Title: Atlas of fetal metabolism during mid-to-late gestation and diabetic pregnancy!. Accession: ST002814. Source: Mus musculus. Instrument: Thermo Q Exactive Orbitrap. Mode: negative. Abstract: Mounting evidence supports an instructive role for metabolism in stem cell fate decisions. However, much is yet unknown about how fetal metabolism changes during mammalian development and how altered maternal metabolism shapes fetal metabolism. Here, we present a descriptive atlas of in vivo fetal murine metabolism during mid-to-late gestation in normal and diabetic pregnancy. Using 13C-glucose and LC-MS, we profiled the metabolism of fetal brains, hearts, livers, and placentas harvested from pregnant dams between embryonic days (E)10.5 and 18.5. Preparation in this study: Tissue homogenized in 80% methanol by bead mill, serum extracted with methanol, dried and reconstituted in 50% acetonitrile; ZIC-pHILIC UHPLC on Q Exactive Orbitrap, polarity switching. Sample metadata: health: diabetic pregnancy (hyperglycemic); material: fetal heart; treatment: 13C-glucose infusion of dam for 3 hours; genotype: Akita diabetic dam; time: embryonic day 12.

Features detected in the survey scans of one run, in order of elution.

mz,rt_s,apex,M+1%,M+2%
184.9320,493,3.2e4,-,-
474.1434,493,2.7e4,-,-
187.9866,493,2.1e4,-,-
190.9826,493,2.0e4,-,-
152.0451,493,1.5e4,-,-
85.0280,496,2.0e5,-,-
154.0107,496,1.7e5,-,-
304.0431,496,6.4e4,-,-
191.0274,496,6.0e4,-,-
206.0084,496,5.2e4,-,-
191.0112,496,4.9e4,-,-
346.0379,496,4.2e4,-,-
208.0452,496,4.1e4,-,-
129.0015,496,3.9e4,-,-
364.0487,496,3.4e4,-,-
402.1061,496,3.2e4,-,-
620.1356,496,2.7e4,-,-
194.0032,496,2.3e4,-,-
209.0387,496,2.2e4,-,-
129.0128,496,2.0e4,-,-
197.0385,496,2.0e4,-,-
319.0773,496,1.8e4,-,-
99.0072,499,1.5e5,-,-
274.1037,499,1.4e5,17,-
280.1029,499,1.1e5,-,-
337.0402,499,7.6e4,-,-
304.0600,499,7.5e4,-,-
186.0392,499,7.3e4,-,-
428.0251,499,7.0e4,-,-
149.0326,499,5.7e4,-,-
147.0345,499,4.2e4,-,-
147.0236,499,3.6e4,-,-
208.9958,499,3.3e4,-,-
309.1010,499,3.0e4,-,-
551.1446,499,3.0e4,-,-
533.1338,499,3.0e4,-,-
209.0604,499,2.9e4,-,-
310.1043,499,2.9e4,-,-
420.1172,499,2.7e4,-,-
314.1179,499,2.6e4,-,-
146.9809,499,2.3e4,-,-
209.0209,499,2.2e4,-,-
260.0226,499,1.8e4,-,-
313.0030,499,1.8e4,-,-
426.1605,499,1.7e4,-,-
122.0232,503,1.7e5,-,-
291.0115,503,1.1e5,-,-
273.0010,503,9.1e4,-,-
355.0507,503,7.4e4,-,-
191.0464,503,7.0e4,-,-
203.0661,503,5.6e4,-,-
152.9790,503,4.8e4,-,-
409.0416,503,4.6e4,-,-
192.9869,503,4.1e4,-,-
366.0421,503,4.0e4,-,-
293.0114,503,2.3e4,-,-
393.0933,506,4.8e4,-,-
427.0519,506,4.4e4,-,-
213.0005,506,3.9e4,-,-
209.0637,506,3.1e4,-,-
190.9479,506,2.9e4,-,-
182.9462,506,2.9e4,-,-
157.0128,506,2.8e4,-,-
209.0119,506,2.3e4,-,-
147.0180,506,1.7e4,-,-
387.0778,506,1.6e4,-,-
119.0242,509,1.7e5,-,-
208.0273,509,1.3e5,-,-
248.0402,509,1.3e5,-,-
515.0537,509,8.2e4,-,-
182.9549,509,7.6e4,-,-
533.0642,509,6.1e4,-,-
229.0821,509,5.2e4,-,-
222.0067,509,4.5e4,-,-
254.0332,509,3.5e4,-,-
424.0360,509,3.1e4,-,-
326.0375,509,2.8e4,-,-
243.0865,509,2.3e4,-,-
458.0769,509,2.2e4,-,-
259.9838,509,2.2e4,-,-
88.0106,509,2.1e4,-,-
345.0091,509,2.0e4,-,-
552.1437,509,1.5e4,-,-
288.0048,509,1.3e4,-,-
178.0336,512,1.7e5,12,9
258.0376,512,1.3e5,-,-
628.0545,512,1.3e5,28,-
112.0389,512,1.3e5,16,-
817.1082,512,1.1e5,39,-
448.1115,512,8.8e4,22,-
190.0168,512,8.4e4,-,-
120.9793,512,8.3e4,-,-
304.0373,512,7.3e4,46,-
305.5425,512,6.1e4,-,-
171.0398,512,6.0e4,-,-
443.0447,512,5.6e4,-,-
839.0896,512,5.5e4,-,-
130.0607,512,5.4e4,-,-
177.0304,512,5.1e4,-,-
508.0593,512,5.0e4,-,-
115.0489,512,4.4e4,-,-
421.1149,512,4.4e4,-,-
211.0243,512,4.2e4,-,-
616.1475,512,3.8e4,-,-
189.0503,512,3.0e4,-,-
272.0024,512,2.7e4,-,-
181.0436,512,2.7e4,-,-
188.0187,512,2.5e4,-,-
193.0267,512,2.5e4,-,-
90.0173,512,1.8e4,-,-
80.0102,512,1.7e4,-,-
127.0498,512,1.6e4,-,-
613.1376,515,2.0e5,26,13
611.0886,515,1.9e5,-,-
207.0134,515,1.6e5,-,-
364.0265,515,1.2e5,-,-
171.9994,515,1.0e5,-,-
120.0278,515,9.3e4,-,-
382.0368,515,8.0e4,-,-
260.9926,515,6.7e4,-,-
176.0269,515,6.7e4,-,-
273.0374,515,5.8e4,-,-
117.0038,515,4.4e4,-,-
150.0385,515,3.3e4,-,-
117.0222,515,3.2e4,-,-
305.0406,515,3.2e4,-,-
637.0564,515,3.0e4,-,-
117.0134,515,2.8e4,-,-
385.0618,515,2.3e4,-,-
129.9917,515,2.2e4,-,-
117.0213,515,1.8e4,-,-
131.0246,515,1.7e4,-,-
429.0303,515,1.7e4,-,-
228.2039,515,1.5e4,-,-
351.0464,518,1.6e5,-,-
73.0280,518,1.3e5,-,-
149.0351,518,1.3e5,-,-
373.0281,518,7.3e4,-,-
421.0382,518,2.2e4,-,-
448.0027,518,2.0e4,-,-
279.0866,518,2.0e4,-,-
184.9682,518,1.8e4,-,-
114.9565,518,1.6e4,-,-
398.1290,522,2.2e5,16,-
492.0650,522,7.1e4,-,-
233.0769,522,5.6e4,-,-
769.0730,522,5.2e4,-,-
140.0154,522,4.6e4,-,-
117.0311,522,2.7e4,-,-
179.0336,522,2.1e4,-,-
310.0091,522,2.1e4,-,-
313.1703,522,1.7e4,-,-
354.0196,522,1.6e4,-,-
126.0294,522,1.6e4,-,-
239.0333,525,1.2e5,-,-
140.0273,525,1.1e5,-,-
120.0188,525,6.8e4,-,-
539.1473,525,6.0e4,-,-
219.9770,525,5.6e4,-,-
260.0880,525,4.9e4,-,-
139.9665,525,4.8e4,-,-
323.0766,525,4.4e4,-,-
253.0492,525,3.5e4,-,-
376.1171,525,3.3e4,-,-
179.9963,525,2.9e4,-,-
280.0124,525,2.7e4,-,-
167.9958,525,2.5e4,-,-
464.0953,525,1.8e4,-,-
292.0667,525,1.7e4,-,-
465.9990,525,1.6e4,-,-
240.0173,525,1.5e4,-,-
140.0022,525,1.5e4,-,-
140.0195,525,1.4e4,-,-
131.0699,525,1.4e4,-,-
420.1076,525,1.3e4,-,-
444.0305,528,2.1e5,-,-
422.0489,528,1.4e5,-,-
264.0359,528,9.3e4,-,-
160.0236,528,8.2e4,-,-
585.0498,528,7.0e4,-,-
177.0392,528,6.4e4,-,-
563.0669,528,6.0e4,-,-
704.0859,528,5.4e4,-,-
295.0801,528,5.3e4,-,-
195.9681,528,4.7e4,-,-
340.9962,528,4.6e4,-,-
167.0084,528,3.9e4,-,-
141.0074,528,3.6e4,-,-
172.0237,528,3.5e4,-,-
318.9767,528,3.4e4,-,-
726.0686,528,3.3e4,-,-
201.0506,528,2.9e4,-,-
350.0484,528,2.8e4,-,-
179.0086,528,2.8e4,-,-
123.0185,528,2.7e4,-,-
514.0989,528,2.7e4,-,-
318.9857,528,2.5e4,-,-
249.0143,528,2.5e4,-,-
263.9410,528,2.4e4,-,-
145.0314,528,2.2e4,-,-
